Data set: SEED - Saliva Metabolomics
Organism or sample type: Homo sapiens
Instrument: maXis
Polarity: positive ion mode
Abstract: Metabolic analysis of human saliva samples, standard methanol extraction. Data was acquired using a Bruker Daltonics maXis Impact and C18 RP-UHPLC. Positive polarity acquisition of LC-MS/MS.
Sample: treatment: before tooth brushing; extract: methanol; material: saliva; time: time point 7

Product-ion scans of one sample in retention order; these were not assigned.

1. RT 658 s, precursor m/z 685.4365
```text
mz 685.435 intensity 100
```

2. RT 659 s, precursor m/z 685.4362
```text
mz 685.436 intensity 100
```

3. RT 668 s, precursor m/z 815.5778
```text
mz 815.575 intensity 100
mz 634.646 intensity 19
mz 811.870 intensity 9
mz 80.949 intensity 8
mz 652.656 intensity 7
mz 309.279 intensity 6
mz 589.479 intensity 6
mz 302.299 intensity 5
mz 285.300 intensity 4
mz 653.663 intensity 4
mz 310.284 intensity 4
```

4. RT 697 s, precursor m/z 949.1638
```text
mz 949.162 intensity 100
mz 309.281 intensity 15
mz 310.283 intensity 7
mz 307.262 intensity 6
mz 947.198 intensity 4
mz 920.138 intensity 4
mz 946.680 intensity 3
```

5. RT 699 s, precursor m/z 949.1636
```text
mz 949.160 intensity 100
mz 309.280 intensity 12
mz 310.279 intensity 9
mz 95.087 intensity 3
```

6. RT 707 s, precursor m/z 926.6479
```text
mz 926.648 intensity 100
mz 309.279 intensity 17
mz 307.263 intensity 5
mz 310.284 intensity 4
mz 371.098 intensity 3
mz 263.236 intensity 3
mz 924.162 intensity 3
```

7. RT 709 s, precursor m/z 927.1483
```text
mz 927.153 intensity 100
mz 309.279 intensity 9
mz 310.284 intensity 4
mz 924.675 intensity 3
mz 307.257 intensity 3
mz 109.103 intensity 2
mz 891.620 intensity 2
mz 341.008 intensity 2
```

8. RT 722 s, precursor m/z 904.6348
```text
mz 904.637 intensity 100
mz 309.278 intensity 12
mz 310.287 intensity 4
mz 294.941 intensity 3
mz 158.962 intensity 3
```

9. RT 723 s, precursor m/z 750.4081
```text
mz 709.382 intensity 100
mz 711.381 intensity 50
mz 710.385 intensity 49
mz 712.383 intensity 19
```

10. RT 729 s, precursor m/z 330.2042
```text
mz 165.113 intensity 100
mz 124.087 intensity 72
mz 148.087 intensity 44
mz 207.124 intensity 30
mz 230.141 intensity 25
mz 83.061 intensity 14
mz 166.098 intensity 14
mz 240.269 intensity 9
mz 208.127 intensity 7
mz 107.059 intensity 7
mz 190.105 intensity 5
mz 231.123 intensity 5
mz 125.072 intensity 5
mz 125.092 intensity 4
```
